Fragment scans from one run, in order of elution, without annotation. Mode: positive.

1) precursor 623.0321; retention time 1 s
{287.9377, 4} {289.9317, 6} {331.9442, 11} {333.9398, 4} {351.9531, 7} {353.9485, 5} {393.9634, 18} {413.9699, 11} {415.9677, 11} {455.9828, 15} {457.9797, 6} {475.9892, 16} {477.9871, 29} {478.9860, 4} {540.0041, 87} {541.0067, 9} {558.0151, 27} {623.0314, 100}

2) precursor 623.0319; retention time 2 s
{289.9317, 5} {331.9448, 8} {333.9362, 5} {351.9502, 7} {353.9470, 4} {393.9655, 15} {413.9695, 10} {415.9662, 11} {455.9830, 16} {457.9775, 4} {475.9890, 17} {477.9864, 32} {478.9832, 4} {540.0039, 86} {541.0051, 10} {558.0159, 30} {623.0312, 100}

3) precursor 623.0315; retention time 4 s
{269.9238, 4} {289.9308, 6} {290.9156, 5} {331.9434, 9} {351.9495, 9} {393.9632, 17} {413.9707, 11} {415.9688, 11} {455.9828, 15} {457.9789, 6} {475.9905, 15} {477.9853, 28} {540.0034, 83} {541.0046, 12} {558.0151, 26} {623.0314, 100}

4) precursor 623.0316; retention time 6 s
{125.9679, 5} {289.9319, 6} {329.9489, 4} {331.9432, 9} {351.9517, 7} {353.9437, 6} {393.9637, 18} {413.9724, 11} {415.9670, 11} {455.9838, 15} {457.9807, 6} {475.9901, 17} {477.9861, 29} {478.9870, 4} {540.0040, 81} {541.0089, 8} {558.0143, 29} {623.0319, 100}

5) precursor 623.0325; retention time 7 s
{289.9301, 6} {290.9171, 4} {291.9270, 5} {331.9450, 11} {351.9539, 9} {373.9581, 4} {393.9635, 24} {413.9701, 14} {415.9651, 15} {455.9828, 21} {457.9788, 7} {475.9885, 19} {477.9846, 33} {478.9859, 4} {540.0030, 100} {541.0026, 10} {558.0161, 31} {623.0316, 98}

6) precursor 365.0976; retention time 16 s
{112.8715, 3} {118.0616, 2} {140.0449, 2} {143.0100, 11} {156.0210, 3} {164.9113, 3} {180.8839, 5} {184.9611, 2} {185.0248, 2} {196.8614, 6} {203.0355, 30} {204.0399, 2} {205.0486, 3} {229.9640, 2} {235.0398, 2} {244.0657, 5} {245.9421, 2} {365.0975, 100}

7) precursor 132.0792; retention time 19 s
{69.0414, 11} {70.0361, 19} {73.0386, 3} {84.0543, 5} {86.0691, 100} {87.0726, 8} {98.0370, 3} {102.0664, 31} {103.0676, 3} {110.9779, 3} {113.0065, 3}

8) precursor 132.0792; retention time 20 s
{69.0400, 8} {70.0355, 15} {73.0356, 4} {86.0690, 100} {87.0727, 8} {102.0648, 12} {111.9961, 3} {132.0779, 3}

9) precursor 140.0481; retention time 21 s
{77.0103, 58} {88.9092, 14} {90.8894, 26} {90.9262, 8} {93.0189, 34} {93.0297, 31} {94.0031, 4} {94.0389, 100} {95.0228, 24} {95.0404, 11} {96.0247, 4} {105.0195, 35} {108.9022, 12} {112.0147, 5} {120.0137, 7} {121.0158, 18} {122.0372, 20} {138.0250, 14}

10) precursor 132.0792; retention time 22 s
{69.0404, 15} {70.0379, 6} {84.0535, 3} {86.0691, 100} {87.0732, 11}

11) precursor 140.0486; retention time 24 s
{65.0091, 3} {67.0250, 5} {77.0103, 59} {78.0132, 3} {80.0211, 3} {92.0231, 3} {93.0307, 33} {94.0389, 100} {95.0228, 24} {95.0413, 10} {105.0198, 44} {106.0235, 3} {122.0366, 22} {123.0392, 2} {138.0257, 2}

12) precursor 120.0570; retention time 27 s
{77.0104, 52} {78.0119, 3} {80.0207, 2} {91.0280, 47} {92.0322, 4} {93.0435, 5} {94.0389, 3} {95.0224, 28} {96.0247, 4} {102.0210, 10} {103.0288, 100} {104.0331, 19} {105.0197, 37} {106.0244, 4} {117.0341, 2} {118.0422, 11} {120.0567, 21}

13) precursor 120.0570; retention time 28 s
{65.0091, 2} {77.0106, 49} {78.0130, 5} {91.0273, 41} {92.0305, 3} {93.0413, 3} {95.0224, 18} {102.0218, 8} {103.0287, 100} {104.0320, 12} {105.0189, 31} {106.0237, 4} {118.0416, 9} {120.0571, 15}

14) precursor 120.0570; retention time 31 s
{65.0079, 3} {77.0103, 43} {78.0148, 5} {91.0275, 32} {92.0309, 3} {95.0229, 27} {102.0214, 7} {103.0287, 100} {104.0329, 12} {105.0197, 28} {106.0234, 2} {118.0401, 9} {120.0572, 12}

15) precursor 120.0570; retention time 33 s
{65.0092, 2} {77.0102, 49} {78.0134, 7} {91.0275, 43} {92.0317, 7} {93.0457, 2} {95.0228, 26} {102.0208, 9} {103.0290, 100} {104.0317, 11} {105.0193, 34} {106.0202, 2} {118.0399, 9} {120.0568, 12}

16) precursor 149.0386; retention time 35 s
{77.0099, 38} {78.0137, 6} {79.0269, 31} {80.0334, 5} {84.0173, 38} {91.0280, 21} {94.0147, 6} {95.0234, 21} {102.0214, 8} {103.0295, 100} {104.0323, 6} {105.0205, 38} {107.0236, 8} {108.0441, 8} {123.0715, 7} {135.0080, 5}

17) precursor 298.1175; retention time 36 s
{91.0280, 14} {103.0285, 12} {105.0458, 11} {120.0563, 100} {130.0411, 19} {131.0337, 25} {132.0581, 38} {144.0597, 18} {156.0602, 17} {162.0718, 13} {166.0656, 24} {198.0745, 15} {216.0849, 19} {234.0973, 100} {235.1005, 12} {262.0938, 36} {280.0657, 10} {280.1061, 16}

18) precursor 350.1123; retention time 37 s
{86.0695, 17} {105.0442, 38} {110.0475, 11} {116.0452, 14} {120.0563, 100} {121.0593, 13} {143.0097, 15} {146.0383, 18} {154.0282, 16} {166.0666, 31} {188.0503, 30} {201.0438, 20} {212.0954, 15} {230.0652, 34} {267.1240, 24} {270.0966, 16} {289.1438, 14} {350.1104, 58}

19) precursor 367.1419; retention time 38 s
{118.0407, 10} {130.0421, 28} {132.0589, 19} {144.0593, 31} {146.0384, 68} {156.0593, 32} {168.0616, 16} {170.0400, 13} {172.0421, 14} {183.0731, 16} {188.0525, 100} {189.0561, 16} {218.0498, 12} {229.0811, 41} {258.0985, 14} {276.1105, 19} {303.1236, 10} {332.1024, 27}

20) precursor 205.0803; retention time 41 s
{91.0275, 7} {115.0300, 18} {117.0352, 11} {118.0411, 100} {119.0445, 8} {130.0422, 17} {132.0581, 28} {142.0435, 24} {143.0509, 43} {144.0587, 42} {145.0625, 3} {146.0383, 98} {147.0420, 9} {155.0398, 3} {159.0718, 16} {160.0565, 3} {170.0405, 21} {188.0521, 14}

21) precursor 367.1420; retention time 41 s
{118.0408, 10} {130.0427, 21} {132.0579, 15} {144.0594, 31} {146.0384, 65} {156.0605, 26} {168.0598, 10} {170.0406, 10} {172.0406, 8} {183.0739, 10} {188.0523, 100} {189.0551, 13} {218.0490, 12} {229.0820, 35} {258.0977, 13} {276.1103, 11} {303.1211, 9} {332.1031, 26}

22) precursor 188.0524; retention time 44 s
{91.0275, 24} {115.0300, 42} {116.0353, 8} {117.0343, 16} {118.0412, 100} {119.0445, 9} {127.0312, 3} {128.0271, 3} {142.0431, 26} {143.0509, 74} {144.0575, 27} {145.0610, 3} {146.0389, 32} {147.0424, 4} {155.0396, 6} {170.0405, 9}

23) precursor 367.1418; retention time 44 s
{130.0422, 21} {132.0577, 13} {144.0588, 30} {146.0383, 63} {156.0599, 27} {168.0614, 10} {170.0405, 12} {172.0408, 8} {183.0718, 11} {188.0524, 100} {189.0554, 11} {202.0661, 7} {218.0502, 9} {229.0819, 27} {258.0985, 11} {276.1105, 11} {303.1230, 7} {332.1028, 21}

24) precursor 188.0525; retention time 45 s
{91.0275, 26} {115.0299, 40} {116.0364, 7} {117.0339, 15} {118.0412, 100} {119.0444, 9} {142.0433, 26} {143.0512, 73} {144.0581, 25} {145.0439, 2} {145.0611, 2} {146.0384, 31} {147.0413, 3} {155.0397, 6} {170.0406, 11}

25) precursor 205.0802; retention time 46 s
{91.0278, 7} {115.0300, 19} {116.0329, 3} {117.0342, 14} {118.0413, 100} {119.0443, 6} {130.0421, 15} {132.0583, 24} {142.0431, 21} {143.0511, 42} {144.0590, 40} {145.0631, 3} {146.0385, 94} {147.0422, 8} {155.0394, 4} {159.0714, 14} {170.0408, 18} {188.0521, 14}

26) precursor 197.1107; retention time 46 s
{84.0527, 3} {95.0329, 4} {97.0488, 3} {109.0510, 4} {120.0568, 4} {122.0599, 10} {123.0665, 2} {134.0743, 16} {135.0734, 2} {136.0777, 2} {137.0488, 10} {137.0850, 100} {138.0895, 7} {151.1030, 7} {161.0862, 5} {179.0985, 28} {180.1010, 3} {197.1117, 4}

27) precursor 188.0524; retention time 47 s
{91.0277, 18} {115.0300, 38} {116.0351, 8} {117.0342, 18} {118.0411, 100} {119.0449, 7} {127.0319, 3} {128.0286, 2} {142.0434, 23} {143.0511, 76} {144.0580, 23} {146.0383, 28} {147.0416, 3} {155.0392, 5} {170.0404, 9}

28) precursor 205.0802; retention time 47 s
{91.0276, 8} {115.0301, 19} {117.0356, 12} {118.0410, 100} {119.0446, 8} {130.0421, 17} {132.0581, 30} {142.0432, 24} {143.0509, 42} {144.0587, 41} {145.0621, 4} {146.0385, 98} {147.0423, 8} {155.0397, 4} {159.0713, 14} {160.0554, 3} {170.0404, 18} {188.0522, 14}

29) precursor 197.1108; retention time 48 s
{84.0534, 4} {95.0340, 3} {109.0515, 5} {121.0528, 2} {122.0610, 10} {134.0735, 15} {135.0737, 3} {136.0800, 2} {137.0478, 7} {137.0850, 100} {138.0895, 7} {151.1020, 6} {161.0866, 3} {179.0990, 24} {197.1114, 5}

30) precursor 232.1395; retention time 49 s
{84.0545, 2} {85.0012, 100} {86.0032, 2} {86.0699, 7} {105.0439, 2} {110.0470, 2} {116.0468, 2} {117.0478, 3} {140.0810, 3} {144.0793, 11} {171.0718, 5} {173.0617, 11} {185.0881, 5} {186.0958, 7} {187.1032, 2} {215.1031, 4} {232.1410, 8}

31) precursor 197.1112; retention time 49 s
{84.0536, 4} {109.0521, 2} {119.0491, 2} {122.0599, 7} {123.0682, 3} {134.0738, 13} {137.0848, 100} {138.0899, 9} {151.1024, 4} {179.0992, 15} {197.1110, 4}

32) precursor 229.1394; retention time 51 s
{68.0212, 7} {70.0362, 99} {85.0007, 68} {86.0697, 60} {95.0331, 10} {109.0498, 8} {116.0462, 100} {120.0571, 95} {121.0535, 13} {126.0299, 7} {129.0452, 7} {148.0562, 8} {169.0588, 12} {181.1168, 14} {183.0781, 10} {191.1354, 8} {196.0894, 13} {210.1067, 11}

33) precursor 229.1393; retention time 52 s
{70.0356, 88} {85.0013, 49} {86.0688, 40} {95.0359, 8} {116.0460, 100} {118.0430, 9} {120.0564, 83} {121.0555, 12} {135.0714, 7} {144.0775, 7} {164.0533, 8} {165.1213, 10} {169.0594, 18} {181.1153, 14} {183.0767, 7} {196.0927, 7} {211.0725, 8} {229.1403, 7}

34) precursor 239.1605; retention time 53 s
{84.0530, 18} {103.0283, 10} {105.0442, 25} {109.0517, 38} {117.0337, 13} {120.0566, 18} {123.0679, 9} {130.0414, 15} {132.0578, 96} {133.0605, 14} {134.0741, 100} {150.0351, 12} {151.0646, 15} {169.0770, 27} {179.1354, 25} {192.0833, 41} {220.0789, 10} {239.1605, 34}

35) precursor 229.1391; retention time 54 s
{70.0360, 100} {72.0519, 6} {85.0002, 9} {86.0690, 53} {116.0464, 94} {117.0505, 8} {118.0429, 8} {120.0571, 94} {121.0545, 15} {127.0294, 12} {135.0686, 6} {154.0671, 7} {156.0595, 5} {165.1204, 10} {169.0574, 6} {196.0902, 17} {210.1053, 7} {211.0743, 6}

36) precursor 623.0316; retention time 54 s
{290.9152, 4} {331.9423, 7} {351.9518, 7} {393.9638, 17} {395.9581, 4} {413.9708, 11} {415.9674, 9} {455.9811, 13} {457.9764, 4} {475.9896, 16} {477.9850, 28} {540.0037, 77} {541.0057, 8} {558.0159, 25} {623.0312, 100}

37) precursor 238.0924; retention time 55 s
{84.0538, 7} {105.0444, 32} {109.0512, 27} {117.0345, 13} {119.0480, 11} {120.0566, 12} {123.0687, 12} {130.0428, 15} {132.0576, 100} {133.0628, 10} {134.0736, 44} {150.0342, 9} {151.0414, 8} {169.0768, 15} {179.1354, 26} {192.0837, 43} {220.0792, 14} {238.0922, 17}

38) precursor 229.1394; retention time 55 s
{70.0364, 100} {71.0397, 9} {86.0693, 54} {95.0359, 6} {116.0465, 94} {120.0570, 58} {121.0564, 20} {127.0275, 6} {137.0900, 5} {147.0697, 4} {156.0595, 5} {163.1021, 8} {164.0504, 7} {169.0594, 5} {187.0100, 4} {196.0913, 15} {211.0722, 9} {229.1388, 5}

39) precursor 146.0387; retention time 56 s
{84.0158, 6} {89.0119, 2} {90.0200, 5} {91.0276, 100} {92.0311, 8} {103.0287, 5} {115.0292, 13} {116.0322, 7} {117.0333, 59} {118.0406, 66} {119.0465, 7} {120.0566, 15} {127.0301, 4} {128.0328, 4} {143.0508, 36} {144.0587, 27}

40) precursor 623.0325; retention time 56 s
{289.9324, 8} {290.9151, 4} {329.9492, 5} {331.9446, 9} {351.9536, 6} {353.9450, 5} {393.9646, 19} {413.9702, 10} {415.9658, 12} {455.9809, 15} {457.9781, 4} {475.9904, 14} {477.9858, 31} {478.9865, 4} {540.0039, 81} {541.0062, 9} {558.0157, 25} {623.0328, 100}

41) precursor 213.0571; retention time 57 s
{79.0297, 6} {84.9348, 7} {108.0453, 9} {121.0511, 8} {122.0593, 28} {122.9905, 6} {123.0670, 9} {124.0751, 7} {136.0783, 45} {137.0867, 38} {138.0898, 9} {151.1014, 100} {152.1056, 11} {165.1173, 12} {181.1143, 8} {185.0323, 8} {185.0811, 7} {193.1154, 10}

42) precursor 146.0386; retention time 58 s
{65.0096, 5} {77.0111, 6} {89.0123, 9} {90.0190, 14} {91.0275, 100} {92.0303, 7} {105.0206, 6} {115.0290, 24} {116.0328, 10} {117.0335, 58} {118.0406, 65} {119.0465, 6} {120.0561, 25} {127.0328, 7} {129.0328, 5} {132.0588, 14} {143.0509, 37} {144.0583, 57}

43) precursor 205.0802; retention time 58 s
{91.0276, 8} {115.0300, 18} {116.0337, 3} {117.0349, 12} {118.0411, 100} {119.0446, 7} {130.0422, 16} {132.0581, 26} {142.0433, 19} {143.0511, 40} {144.0588, 36} {145.0619, 3} {146.0385, 83} {147.0414, 6} {155.0400, 4} {159.0710, 13} {170.0403, 16} {188.0523, 11}

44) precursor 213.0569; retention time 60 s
{84.9324, 3} {91.0285, 3} {107.0396, 3} {108.0444, 5} {109.0518, 3} {121.0509, 3} {122.0602, 18} {135.0676, 3} {136.0775, 27} {137.0847, 16} {138.0558, 3} {138.0936, 3} {151.1020, 100} {152.1065, 11} {165.1199, 6} {181.1135, 12} {193.1168, 9} {194.1202, 6}

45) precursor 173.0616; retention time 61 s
{67.0243, 7} {79.0261, 50} {81.0418, 80} {82.0436, 9} {83.0228, 14} {85.0371, 8} {88.0106, 8} {91.0279, 18} {93.0455, 6} {105.0195, 10} {109.0399, 100} {110.0434, 7} {111.0205, 13} {116.0323, 21} {126.0672, 7} {130.0420, 10} {137.0350, 7} {138.0430, 7}

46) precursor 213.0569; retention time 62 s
{95.0338, 5} {120.0521, 2} {121.0502, 6} {122.0590, 26} {135.0694, 5} {136.0770, 35} {137.0845, 29} {138.0912, 3} {151.1019, 100} {152.1044, 15} {159.0144, 2} {165.1191, 4} {166.1222, 2} {168.1188, 2} {181.1160, 9} {193.1155, 7} {195.1327, 3} {211.1295, 3}

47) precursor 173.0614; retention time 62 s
{67.0252, 10} {70.0363, 7} {79.0249, 51} {81.0422, 92} {84.9323, 8} {85.0010, 7} {85.0361, 18} {91.0267, 45} {95.0229, 20} {109.0401, 100} {110.0442, 12} {111.0206, 10} {115.0314, 10} {116.0381, 6} {130.0408, 10} {137.0364, 14} {144.0603, 10} {171.0479, 9}

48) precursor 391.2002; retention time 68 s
{116.0468, 6} {128.0837, 4} {140.0851, 5} {164.0880, 12} {184.0778, 5} {194.1006, 4} {212.1110, 15} {229.1401, 5} {230.1234, 100} {231.1260, 12} {242.0877, 5} {248.1345, 4} {307.1535, 27} {308.1581, 4} {309.1687, 8} {355.1783, 24} {356.1826, 5} {373.1897, 5}

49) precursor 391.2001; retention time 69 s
{86.0696, 5} {116.0463, 9} {140.0851, 4} {164.0868, 12} {184.0801, 4} {194.0998, 5} {212.1119, 16} {229.1385, 5} {230.1231, 100} {231.1261, 13} {242.0880, 6} {248.1344, 9} {307.1537, 30} {308.1580, 5} {309.1688, 4} {355.1772, 26} {356.1783, 4} {373.1873, 8}

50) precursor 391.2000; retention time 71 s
{116.0464, 8} {128.0851, 4} {164.0874, 13} {184.0791, 4} {194.0990, 5} {212.1117, 19} {213.1158, 4} {229.1408, 7} {230.1235, 100} {231.1257, 13} {242.0889, 5} {248.1348, 6} {307.1546, 29} {308.1592, 5} {309.1688, 4} {355.1771, 32} {356.1814, 5} {373.1890, 7}

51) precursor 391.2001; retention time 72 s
{116.0470, 9} {128.0833, 3} {140.0854, 3} {164.0863, 10} {184.0788, 3} {194.0999, 6} {212.1122, 15} {229.1383, 5} {230.1235, 100} {231.1266, 11} {242.0885, 6} {248.1347, 7} {307.1534, 30} {308.1570, 3} {309.1689, 4} {355.1772, 25} {356.1802, 5} {373.1883, 7}

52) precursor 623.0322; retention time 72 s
{331.9435, 8} {351.9498, 7} {393.9635, 13} {413.9713, 9} {415.9675, 11} {455.9826, 14} {457.9755, 4} {475.9898, 14} {477.9857, 27} {540.0051, 74} {541.0079, 9} {558.0146, 25} {623.0322, 100}

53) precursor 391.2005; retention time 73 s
{116.0469, 8} {128.0842, 4} {164.0866, 10} {184.0789, 3} {194.1010, 6} {212.1113, 14} {213.1173, 3} {229.1387, 5} {230.1235, 100} {231.1266, 11} {242.0892, 5} {248.1350, 6} {307.1539, 29} {308.1566, 6} {309.1703, 3} {355.1773, 25} {356.1792, 5} {373.1887, 6}

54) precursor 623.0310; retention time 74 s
{331.9431, 6} {353.9457, 4} {393.9636, 16} {413.9713, 11} {415.9658, 8} {455.9827, 12} {457.9778, 5} {475.9884, 18} {477.9829, 26} {540.0039, 75} {541.0043, 11} {558.0157, 24} {623.0306, 100}

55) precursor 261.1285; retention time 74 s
{70.0359, 23} {84.0169, 91} {86.0698, 64} {118.0423, 20} {130.0275, 29} {132.0584, 25} {142.0282, 33} {142.0415, 26} {144.0598, 40} {146.0384, 33} {159.0714, 30} {169.0637, 19} {170.0417, 50} {182.0725, 28} {182.0988, 25} {184.1155, 22} {200.1109, 27} {202.1267, 100}

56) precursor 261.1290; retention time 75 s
{84.0167, 40} {86.0686, 39} {118.0404, 20} {142.0338, 19} {144.0600, 29} {146.0383, 27} {152.0494, 21} {159.0709, 23} {170.0415, 29} {177.1213, 15} {180.0838, 15} {182.0730, 30} {182.0981, 33} {184.1160, 16} {195.1312, 28} {198.0955, 21} {200.1108, 21} {202.1265, 100}

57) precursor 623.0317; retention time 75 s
{289.9316, 4} {331.9447, 8} {351.9502, 6} {353.9486, 4} {393.9641, 15} {413.9693, 8} {415.9686, 10} {455.9837, 12} {457.9789, 5} {475.9885, 14} {477.9862, 28} {540.0037, 73} {541.0065, 10} {558.0135, 21} {623.0317, 100}

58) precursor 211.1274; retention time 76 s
{95.0338, 4} {109.0511, 3} {121.0481, 2} {122.0625, 2} {123.0676, 3} {135.0686, 3} {136.0776, 28} {137.0816, 5} {151.1016, 100} {152.1045, 10} {165.0816, 2} {165.1186, 6} {193.1152, 11} {211.1257, 5}

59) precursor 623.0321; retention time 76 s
{289.9319, 5} {329.9488, 4} {331.9456, 7} {351.9522, 6} {353.9477, 4} {373.9539, 4} {393.9651, 17} {413.9694, 9} {415.9661, 12} {455.9831, 16} {457.9790, 5} {475.9891, 18} {477.9852, 31} {540.0035, 85} {541.0077, 10} {558.0159, 26} {623.0318, 100}

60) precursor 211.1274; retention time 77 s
{91.0271, 2} {95.0350, 2} {120.0552, 3} {121.0516, 2} {123.0696, 2} {135.0687, 3} {136.0769, 27} {137.0852, 4} {151.1020, 100} {152.1064, 5} {165.1176, 4} {193.1162, 16} {211.1277, 8}

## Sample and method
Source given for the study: Several mushrooms species
Acquired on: impact HD
Run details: material: mushroom fruiting body tissue; setting: wild collected, mushroom festival, rural; extract: methanol
Title: Mount Pisgah Mushrooms 2019 Samples
